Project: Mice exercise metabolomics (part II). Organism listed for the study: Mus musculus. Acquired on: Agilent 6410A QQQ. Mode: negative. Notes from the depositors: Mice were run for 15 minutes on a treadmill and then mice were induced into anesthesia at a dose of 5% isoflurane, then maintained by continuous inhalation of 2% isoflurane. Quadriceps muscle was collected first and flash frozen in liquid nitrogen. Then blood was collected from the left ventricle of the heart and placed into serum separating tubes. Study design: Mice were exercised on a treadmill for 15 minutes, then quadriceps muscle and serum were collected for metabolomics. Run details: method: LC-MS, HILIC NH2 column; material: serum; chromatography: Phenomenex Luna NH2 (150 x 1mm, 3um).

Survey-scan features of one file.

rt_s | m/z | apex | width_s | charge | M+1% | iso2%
7 | 271.088 | 1.2e3 | 8 | - | - | -
14 | 365.035 | 7.9e2 | 13 | - | - | -
16 | 326.032 | 9.9e2 | 29 | - | - | -
16 | 327.026 | 7.7e2 | 11 | - | - | -
17 | 177.042 | 1.2e3 | 20 | - | - | -
18 | 336.900 | 1.3e3 | 96 | - | - | -
19 | 225.084 | 9.2e2 | 14 | - | - | -
20 | 314.904 | 9.0e2 | 11 | - | - | -
21 | 331.096 | 1.0e3 | 8 | - | - | -
22 | 250.040 | 8.6e2 | 13 | - | - | -
22 | 173.959 | 8.2e2 | 16 | - | - | -
24 | 233.001 | 1.1e3 | 19 | - | - | -
24 | 280.986 | 9.1e2 | 19 | - | - | -
24 | 170.833 | 8.4e2 | 21 | - | - | -
27 | 174.957 | 1.0e3 | 20 | - | - | -
28 | 276.057 | 9.4e2 | 15 | - | - | -
28 | 316.067 | 9.3e2 | 16 | - | - | -
36 | 233.925 | 1.2e3 | 6 | - | - | -
36 | 250.046 | 1.2e3 | 14 | - | - | -
37 | 418.080 | 7.8e2 | 13 | - | - | -
38 | 326.034 | 1.2e3 | 25 | - | - | -
38 | 253.020 | 8.9e2 | 13 | - | - | -
38 | 272.884 | 8.5e2 | 6 | - | - | -
38 | 276.052 | 8.2e2 | 16 | - | - | -
39 | 199.173 | 1.3e3 | 37 | - | - | -
40 | 262.068 | 1.1e3 | 7 | - | - | -
40 | 280.985 | 8.4e2 | 12 | - | - | -
40 | 331.099 | 8.0e2 | 6 | - | - | -
40 | 225.081 | 7.8e2 | 8 | - | - | -
42 | 177.045 | 1.3e3 | 30 | - | - | -
42 | 241.220 | 9.0e2 | 19 | - | - | -
45 | 316.067 | 9.5e2 | 15 | - | - | -
47 | 233.001 | 9.2e2 | 5 | - | - | -
47 | 330.087 | 7.9e2 | 7 | - | - | -
48 | 326.028 | 1.3e3 | 9 | - | - | -
49 | 233.927 | 1.3e3 | 53 | - | - | -
49 | 180.996 | 9.4e2 | 8 | - | - | -
50 | 162.842 | 1.1e3 | 64 | - | - | -
50 | 235.183 | 1.0e3 | 66 | - | - | -
51 | 180.993 | 1.1e3 | 48 | - | - | -
52 | 347.092 | 8.5e2 | 21 | - | - | -
52 | 275.108 | 8.4e2 | 13 | - | - | -
53 | 332.919 | 9.3e2 | 43 | - | - | -
54 | 233.924 | 1.2e3 | 12 | - | - | -
54 | 365.033 | 8.7e2 | 18 | - | - | -
55 | 234.925 | 1.4e3 | 33 | - | - | -
55 | 174.957 | 9.8e2 | 44 | - | - | -
56 | 211.064 | 1.1e3 | 10 | - | - | -
58 | 271.088 | 1.4e3 | 52 | - | - | -
59 | 209.067 | 1.3e3 | 13 | - | - | -
59 | 326.030 | 1.2e3 | 8 | - | - | -
59 | 225.082 | 1.2e3 | 37 | - | - | -
59 | 272.885 | 8.7e2 | 54 | - | - | -
60 | 171.139 | 1.4e3 | 7 | - | - | -
61 | 288.068 | 8.0e2 | 16 | - | - | -
62 | 280.986 | 8.1e2 | 12 | - | - | -
63 | 234.926 | 1.0e3 | 7 | - | - | -
65 | 180.995 | 8.5e2 | 5 | - | - | -
67 | 314.908 | 1.0e3 | 43 | - | - | -
67 | 276.054 | 8.2e2 | 12 | - | - | -
68 | 286.104 | 8.2e2 | 36 | - | - | -
69 | 280.983 | 8.1e2 | 9 | - | - | -
70 | 345.092 | 1.4e3 | 39 | - | - | -
70 | 331.101 | 1.0e3 | 38 | - | - | -
71 | 330.920 | 1.4e3 | 11 | - | - | -
71 | 262.064 | 9.6e2 | 40 | - | - | -
73 | 171.141 | 2.1e3 | 25 | - | - | -
74 | 330.085 | 1.1e3 | 32 | - | - | -
74 | 160.844 | 8.8e2 | 32 | - | - | -
76 | 121.031 | 1.1e3 | 15 | - | - | -
76 | 180.992 | 1.0e3 | 43 | - | - | -
76 | 136.893 | 9.6e2 | 78 | - | - | -
76 | 644.960 | 7.6e2 | 39 | - | - | -
77 | 241.218 | 9.1e2 | 11 | - | - | -
77 | 284.273 | 8.0e2 | 6 | - | - | -
78 | 177.044 | 1.5e3 | 43 | - | - | -
78 | 316.065 | 9.7e2 | 36 | - | - | -
78 | 250.984 | 9.5e2 | 62 | - | - | -
78 | 271.162 | 9.5e2 | 6 | - | - | -
78 | 276.050 | 7.9e2 | 7 | - | - | -
79 | 291.103 | 8.2e2 | 18 | - | - | -
81 | 209.070 | 1.4e3 | 45 | - | - | -
81 | 345.089 | 1.3e3 | 4 | - | - | -
82 | 250.042 | 1.1e3 | 29 | - | - | -
82 | 265.148 | 8.8e2 | 34 | - | - | -
83 | 327.023 | 9.8e2 | 28 | - | - | -
84 | 330.922 | 1.8e3 | 25 | - | - | -
85 | 173.960 | 9.0e2 | 60 | - | - | -
86 | 227.203 | 1.0e3 | 7 | - | - | -
86 | 135.973 | 8.5e2 | 26 | - | - | -
87 | 211.067 | 1.0e3 | 46 | - | - | -
87 | 394.978 | 8.9e2 | 23 | - | - | -
88 | 271.086 | 1.2e3 | 17 | - | - | -
88 | 235.186 | 8.4e2 | 8 | - | - | -
88 | 365.034 | 8.1e2 | 26 | - | - | -
88 | 744.954 | 7.8e2 | 41 | - | - | -
89 | 257.929 | 7.9e2 | 14 | - | - | -
90 | 276.051 | 9.4e2 | 7 | - | - | -
92 | 880.021 | 8.4e2 | 25 | - | - | -
93 | 262.066 | 8.5e2 | 17 | - | - | -
94 | 199.172 | 1.3e3 | 28 | - | - | -
94 | 280.989 | 8.8e2 | 9 | - | - | -
95 | 225.084 | 8.9e2 | 18 | - | - | -
96 | 621.322 | 1.9e3 | 7 | 1 | 49 | 42
96 | 627.559 | 1.2e3 | 8 | 1 | 64 | 50
96 | 277.055 | 9.5e2 | 9 | - | - | -
97 | 585.344 | 1.2e3 | 10 | - | - | -
97 | 185.156 | 8.9e2 | 12 | - | - | -
98 | 396.349 | 2.3e3 | 8 | 1 | 38 | -
98 | 372.305 | 2.1e3 | 7 | 1 | 22 | 39
98 | 130.995 | 1.3e3 | 68 | - | - | -
98 | 227.204 | 1.3e3 | 38 | - | - | -
98 | 705.994 | 1.0e3 | 98 | - | - | -
98 | 380.977 | 9.7e2 | 35 | - | - | -
98 | 623.574 | 8.0e2 | 10 | 1 | 64 | -
98 | 649.076 | 7.7e2 | 71 | - | - | -
99 | 366.341 | 1.2e3 | 7 | - | - | -
99 | 594.964 | 7.7e2 | 54 | - | - | -
100 | 284.270 | 1.3e3 | 8 | - | - | -
100 | 280.986 | 9.3e2 | 48 | - | - | -
101 | 365.249 | 8.7e2 | 6 | - | - | -
101 | 880.016 | 7.7e2 | 10 | - | - | -
102 | 115.080 | 1.5e3 | 15 | - | - | -
102 | 330.981 | 8.1e2 | 14 | - | - | -
103 | 286.107 | 8.7e2 | 16 | - | - | -
104 | 415.179 | 1.4e3 | 12 | - | - | -
104 | 693.353 | 8.7e2 | 10 | - | - | -
104 | 448.259 | 7.7e2 | 6 | - | - | -
105 | 390.135 | 1.6e3 | 11 | - | - | -
105 | 529.290 | 1.5e3 | 15 | - | - | -
105 | 663.362 | 1.3e3 | 7 | - | - | -
105 | 545.288 | 1.3e3 | 7 | - | - | -
105 | 374.148 | 1.1e3 | 11 | - | - | -
105 | 432.170 | 1.1e3 | 6 | - | - | -
105 | 677.362 | 1.1e3 | 10 | - | - | -
105 | 209.073 | 1.0e3 | 10 | - | - | -
105 | 530.287 | 9.9e2 | 6 | - | - | -
105 | 318.148 | 8.9e2 | 9 | - | - | -
105 | 465.170 | 8.8e2 | 6 | - | - | -
105 | 518.270 | 7.6e2 | 11 | - | - | -
106 | 316.068 | 2.1e3 | 12 | - | - | -
106 | 341.037 | 1.8e3 | 12 | - | - | -
106 | 326.032 | 1.7e3 | 8 | - | - | -
106 | 132.874 | 1.4e3 | 9 | - | - | -
106 | 334.148 | 1.2e3 | 14 | - | - | -
106 | 527.278 | 1.2e3 | 6 | - | - | -
106 | 545.295 | 1.2e3 | 10 | - | - | -
106 | 543.283 | 1.2e3 | 12 | - | - | -
106 | 679.361 | 1.0e3 | 12 | - | - | -
106 | 360.145 | 8.4e2 | 11 | - | - | -
106 | 424.105 | 8.2e2 | 11 | - | - | -
106 | 425.098 | 7.8e2 | 4 | - | - | -
107 | 263.058 | 2.4e3 | 28 | - | - | -
107 | 333.109 | 1.8e3 | 10 | - | - | -
107 | 515.286 | 1.7e3 | 18 | - | - | -
107 | 389.130 | 1.7e3 | 13 | - | - | -
107 | 502.255 | 1.6e3 | 12 | - | - | -
107 | 136.937 | 1.3e3 | 29 | - | - | -
107 | 531.285 | 1.3e3 | 15 | - | - | -
107 | 275.109 | 1.1e3 | 24 | - | - | -
107 | 253.022 | 1.1e3 | 8 | - | - | -
107 | 174.064 | 1.0e3 | 14 | - | - | -
107 | 664.344 | 1.0e3 | 12 | - | - | -
107 | 433.180 | 9.6e2 | 9 | - | - | -
107 | 459.206 | 9.4e2 | 9 | - | - | -
107 | 651.354 | 8.2e2 | 14 | - | - | -
107 | 432.267 | 7.9e2 | 13 | - | - | -
108 | 330.084 | 2.5e3 | 10 | - | - | -
108 | 486.254 | 1.9e3 | 9 | - | - | -
108 | 317.096 | 1.8e3 | 10 | - | - | -
108 | 431.179 | 1.8e3 | 12 | - | - | -
108 | 501.267 | 1.6e3 | 19 | - | - | -
108 | 233.001 | 1.5e3 | 13 | - | - | -
108 | 290.073 | 1.2e3 | 7 | - | - | -
108 | 372.137 | 1.1e3 | 5 | - | - | -
108 | 460.235 | 1.1e3 | 8 | - | - | -
108 | 255.824 | 1.1e3 | 15 | - | - | -
108 | 174.957 | 1.1e3 | 18 | - | - | -
108 | 689.358 | 9.9e2 | 8 | - | - | -
108 | 277.059 | 9.7e2 | 10 | - | - | -
108 | 289.097 | 8.6e2 | 9 | - | - | -
108 | 340.039 | 8.0e2 | 9 | - | - | -
108 | 541.286 | 7.7e2 | 7 | - | - | -
109 | 276.055 | 2.4e3 | 11 | - | - | -
109 | 288.071 | 2.2e3 | 7 | - | - | -
109 | 288.915 | 2.0e3 | 10 | - | - | -
109 | 132.871 | 1.3e3 | 7 | - | - | -
109 | 458.227 | 1.1e3 | 12 | - | - | -
109 | 391.127 | 1.1e3 | 7 | - | - | -
109 | 291.103 | 9.9e2 | 12 | - | - | -
109 | 176.987 | 9.2e2 | 13 | - | - | -
109 | 377.090 | 8.7e2 | 12 | - | - | -
109 | 192.072 | 7.6e2 | 39 | - | - | -
110 | 329.096 | 2.3e3 | 12 | - | - | -
110 | 503.276 | 2.2e3 | 17 | - | - | -
110 | 258.925 | 1.8e3 | 11 | - | - | -
110 | 423.101 | 1.5e3 | 14 | - | - | -
110 | 195.035 | 1.5e3 | 18 | - | - | -
110 | 234.925 | 1.4e3 | 11 | - | - | -
110 | 663.350 | 1.3e3 | 11 | - | - | -
110 | 253.018 | 1.2e3 | 5 | - | - | -
110 | 257.823 | 1.2e3 | 10 | - | - | -
110 | 444.239 | 1.0e3 | 11 | - | - | -
110 | 504.272 | 1.0e3 | 13 | - | - | -
110 | 450.109 | 1.0e3 | 6 | - | - | -
110 | 514.294 | 8.2e2 | 7 | - | - | -
111 | 136.895 | 2.2e3 | 7 | - | - | -
111 | 250.049 | 1.6e3 | 11 | - | - | -
111 | 635.359 | 1.5e3 | 19 | - | - | -
111 | 472.253 | 1.5e3 | 14 | - | - | -
111 | 304.068 | 1.4e3 | 15 | - | - | -
111 | 168.841 | 9.6e2 | 15 | - | - | -
111 | 417.187 | 8.1e2 | 8 | - | - | -
112 | 162.842 | 2.6e3 | 11 | - | - | -
112 | 794.952 | 1.8e3 | 4 | - | - | -
112 | 170.836 | 1.2e3 | 15 | - | - | -
112 | 519.273 | 1.2e3 | 14 | - | - | -
112 | 844.944 | 1.1e3 | 7 | - | - | -
112 | 744.956 | 1.1e3 | 16 | - | - | -
112 | 416.275 | 1.0e3 | 9 | - | - | -
112 | 637.353 | 1.0e3 | 19 | - | - | -
112 | 164.840 | 1.0e3 | 9 | - | - | -
112 | 463.274 | 9.7e2 | 15 | - | - | -
112 | 694.960 | 9.4e2 | 20 | - | - | -
112 | 447.261 | 8.5e2 | 8 | - | - | -
112 | 449.291 | 7.9e2 | 12 | - | - | -
113 | 160.845 | 2.3e3 | 14 | - | - | -
113 | 581.373 | 9.4e2 | 13 | - | - | -
113 | 435.175 | 8.2e2 | 22 | - | - | -
113 | 173.960 | 8.2e2 | 26 | - | - | -
114 | 470.259 | 2.5e3 | 16 | - | - | -
114 | 505.272 | 9.8e2 | 10 | - | - | -
114 | 880.022 | 8.1e2 | 52 | - | - | -
115 | 116.966 | 1.0e3 | 27 | - | - | -
116 | 513.298 | 1.9e3 | 12 | - | - | -
116 | 287.056 | 1.2e3 | 6 | - | - | -
116 | 460.233 | 8.7e2 | 13 | - | - | -
116 | 416.271 | 8.4e2 | 6 | - | - | -
116 | 358.156 | 8.1e2 | 19 | - | - | -
116 | 263.055 | 8.0e2 | 15 | - | - | -
117 | 489.280 | 1.7e3 | 20 | - | - | -
117 | 433.300 | 1.4e3 | 13 | - | - | -
117 | 951.572 | 8.0e2 | 11 | 1 | 45 | -
117 | 284.959 | 7.9e2 | 12 | - | - | -
118 | 246.941 | 1.1e3 | 6 | - | - | -
118 | 222.952 | 1.1e3 | 16 | - | - | -
119 | 621.321 | 2.3e3 | 19 | - | - | -
119 | 186.975 | 1.1e3 | 16 | - | - | -
119 | 437.304 | 8.4e2 | 15 | - | - | -
120 | 624.575 | 1.3e3 | 8 | - | - | -
120 | 623.319 | 9.8e2 | 10 | - | - | -
120 | 437.299 | 9.5e2 | 11 | - | - | -
120 | 199.170 | 8.3e2 | 8 | - | - | -
121 | 365.245 | 9.6e2 | 32 | - | - | -
121 | 444.244 | 9.1e2 | 15 | - | - | -
122 | 372.304 | 2.6e3 | 16 | 1 | 38 | 42
122 | 623.574 | 2.4e3 | 18 | 1 | 63 | -
122 | 308.297 | 2.2e3 | 13 | - | - | -
122 | 535.522 | 1.9e3 | 11 | 1 | 48 | -
122 | 585.346 | 1.6e3 | 19 | 1 | 50 | -
122 | 364.360 | 8.0e2 | 9 | - | - | -
122 | 472.248 | 7.9e2 | 14 | - | - | -
122 | 395.091 | 7.8e2 | 19 | - | - | -
123 | 396.350 | 2.5e3 | 22 | 1 | 30 | -
123 | 591.584 | 1.7e3 | 11 | 1 | 43 | -
123 | 574.499 | 9.9e2 | 16 | - | - | -
124 | 595.542 | 1.4e3 | 19 | 1 | 46 | -
124 | 160.845 | 1.3e3 | 6 | - | - | -
124 | 413.112 | 8.0e2 | 11 | - | - | -
125 | 239.062 | 1.9e3 | 7 | - | - | -
125 | 123.013 | 1.6e3 | 15 | - | - | -
125 | 287.054 | 9.8e2 | 17 | - | - | -
126 | 158.127 | 9.5e2 | 38 | - | - | -
127 | 651.606 | 1.1e3 | 21 | - | - | -
128 | 160.842 | 1.6e3 | 12 | - | - | -
128 | 162.840 | 1.5e3 | 22 | - | - | -
130 | 195.032 | 7.9e2 | 7 | - | - | -
131 | 223.029 | 1.7e3 | 30 | - | - | -
131 | 313.083 | 1.2e3 | 31 | - | - | -
132 | 248.044 | 8.6e2 | 6 | - | - | -
133 | 165.041 | 1.9e3 | 31 | - | - | -
134 | 285.102 | 1.3e3 | 15 | - | - | -
134 | 209.071 | 9.7e2 | 10 | - | - | -
136 | 205.108 | 1.3e3 | 27 | - | - | -
136 | 313.078 | 1.3e3 | 11 | - | - | -
136 | 94.926 | 1.1e3 | 31 | - | - | -
137 | 227.203 | 9.9e2 | 24 | - | - | -
137 | 268.801 | 7.9e2 | 20 | - | - | -
138 | 388.821 | 1.3e3 | 14 | - | - | -
139 | 274.050 | 7.7e2 | 10 | - | - | -
140 | 411.105 | 1.4e3 | 9 | - | - | -
141 | 404.311 | 1.1e3 | 6 | 1 | 41 | -
142 | 330.920 | 2.0e3 | 18 | - | - | -
142 | 211.131 | 1.2e3 | 6 | - | - | -
142 | 435.169 | 8.6e2 | 16 | - | - | -
142 | 329.091 | 8.0e2 | 10 | - | - | -
143 | 211.135 | 9.7e2 | 12 | - | - | -
143 | 354.855 | 8.7e2 | 31 | - | - | -
144 | 284.268 | 1.6e3 | 53 | - | - | -
144 | 352.854 | 8.3e2 | 34 | - | - | -
145 | 92.928 | 1.8e3 | 27 | - | - | -
145 | 388.825 | 1.6e3 | 13 | - | - | -
145 | 390.824 | 1.3e3 | 13 | - | - | -
145 | 312.908 | 1.3e3 | 22 | - | - | -
145 | 152.883 | 7.7e2 | 24 | - | - | -
146 | 268.798 | 1.1e3 | 12 | - | - | -
146 | 332.916 | 9.7e2 | 13 | - | - | -
146 | 259.920 | 8.2e2 | 10 | - | - | -
146 | 392.822 | 7.7e2 | 15 | - | - | -
147 | 136.892 | 2.6e3 | 15 | - | - | -
147 | 727.994 | 1.4e3 | 18 | - | - | -
147 | 431.086 | 8.2e2 | 7 | - | - | -
147 | 827.989 | 7.7e2 | 14 | - | - | -
147 | 150.886 | 7.7e2 | 26 | - | - | -
148 | 855.979 | 1.4e3 | 15 | - | - | -
148 | 705.990 | 1.2e3 | 43 | - | - | -
148 | 386.821 | 1.2e3 | 26 | - | - | -
148 | 144.065 | 1.1e3 | 18 | - | - | -
148 | 352.858 | 8.8e2 | 16 | - | - | -
148 | 135.894 | 8.4e2 | 17 | - | - | -
148 | 198.953 | 7.8e2 | 12 | - | - | -
149 | 116.928 | 1.9e3 | 11 | - | - | -
149 | 129.092 | 1.6e3 | 53 | - | - | -
149 | 1031.981 | 1.4e3 | 12 | - | - | -
149 | 273.150 | 1.3e3 | 11 | - | - | -
149 | 194.905 | 1.3e3 | 8 | - | - | -
149 | 424.790 | 7.7e2 | 14 | - | - | -
150 | 261.136 | 1.5e3 | 8 | - | - | -
150 | 138.019 | 8.6e2 | 19 | - | - | -
151 | 209.070 | 1.0e3 | 6 | - | - | -
151 | 285.180 | 9.1e2 | 5 | - | - | -
152 | 234.004 | 1.1e3 | 4 | - | - | -
152 | 649.075 | 8.3e2 | 5 | - | - | -
153 | 694.957 | 1.7e3 | 8 | - | - | -
154 | 790.542 | 1.1e3 | 5 | 1 | 50 | -
155 | 644.958 | 1.9e3 | 7 | - | - | -
156 | 394.974 | 8.7e2 | 9 | - | - | -
157 | 194.908 | 1.2e3 | 7 | - | - | -
157 | 530.966 | 9.5e2 | 8 | - | - | -
157 | 444.976 | 7.9e2 | 8 | - | - | -
158 | 594.962 | 2.0e3 | 8 | - | - | -
159 | 330.972 | 1.3e3 | 10 | - | - | -
160 | 271.159 | 8.5e2 | 11 | - | - | -
160 | 430.975 | 8.5e2 | 18 | - | - | -
161 | 544.965 | 1.4e3 | 13 | - | - | -
161 | 230.986 | 1.1e3 | 12 | - | - | -
161 | 225.081 | 9.6e2 | 14 | - | - | -
162 | 480.970 | 8.7e2 | 14 | - | - | -
163 | 286.911 | 1.2e3 | 11 | - | - | -
165 | 494.968 | 1.1e3 | 15 | - | - | -
166 | 794.951 | 1.6e3 | 10 | - | - | -
166 | 844.948 | 9.1e2 | 7 | - | - | -
167 | 255.089 | 2.6e3 | 20 | - | - | -
167 | 289.054 | 1.2e3 | 14 | - | - | -
167 | 305.086 | 9.0e2 | 6 | - | - | -
167 | 271.085 | 8.8e2 | 12 | - | - | -
167 | 170.834 | 8.6e2 | 31 | - | - | -
168 | 289.058 | 1.5e3 | 16 | - | - | -
168 | 332.916 | 1.1e3 | 65 | - | - | -
168 | 314.903 | 9.8e2 | 22 | - | - | -
169 | 194.907 | 1.6e3 | 24 | - | - | -
169 | 744.952 | 1.4e3 | 7 | - | - | -
169 | 330.976 | 1.4e3 | 95 | - | - | -
169 | 136.937 | 1.1e3 | 47 | - | - | -
169 | 380.978 | 1.0e3 | 29 | - | - | -
170 | 444.974 | 1.2e3 | 21 | - | - | -
170 | 365.035 | 9.9e2 | 11 | - | - | -
171 | 412.111 | 2.3e3 | 18 | - | - | -
171 | 694.957 | 1.5e3 | 20 | - | - | -
171 | 235.182 | 1.2e3 | 37 | - | - | -
171 | 174.956 | 8.8e2 | 15 | - | - | -
172 | 644.959 | 1.4e3 | 27 | - | - | -
172 | 257.926 | 1.1e3 | 31 | - | - | -
173 | 271.160 | 8.1e2 | 7 | - | - | -
174 | 316.063 | 1.1e3 | 61 | - | - | -
175 | 330.920 | 2.4e3 | 26 | - | - | -
175 | 530.968 | 1.1e3 | 9 | - | - | -
177 | 288.066 | 1.0e3 | 40 | - | - | -
177 | 365.032 | 1.0e3 | 34 | - | - | -
177 | 211.066 | 9.9e2 | 15 | - | - | -
177 | 276.053 | 8.4e2 | 28 | - | - | -
178 | 594.962 | 1.6e3 | 22 | - | - | -
178 | 262.061 | 1.1e3 | 19 | - | - | -
179 | 262.064 | 1.0e3 | 18 | - | - | -
179 | 705.996 | 9.4e2 | 7 | - | - | -
180 | 286.912 | 1.8e3 | 48 | - | - | -
180 | 544.966 | 1.3e3 | 14 | - | - | -
180 | 209.935 | 1.0e3 | 36 | - | - | -
181 | 473.281 | 1.0e3 | 8 | - | - | -
181 | 286.103 | 9.6e2 | 67 | - | - | -
182 | 230.986 | 1.7e3 | 46 | - | - | -
182 | 437.261 | 1.1e3 | 9 | - | - | -
182 | 250.042 | 9.1e2 | 73 | - | - | -
182 | 288.910 | 8.7e2 | 30 | - | - | -
182 | 344.978 | 8.6e2 | 8 | - | - | -
183 | 225.083 | 1.0e3 | 19 | - | - | -
183 | 336.901 | 8.8e2 | 45 | - | - | -
183 | 480.969 | 8.2e2 | 12 | - | - | -
184 | 351.221 | 2.4e3 | 8 | - | - | -
184 | 465.305 | 2.0e3 | 6 | 1 | 43 | -
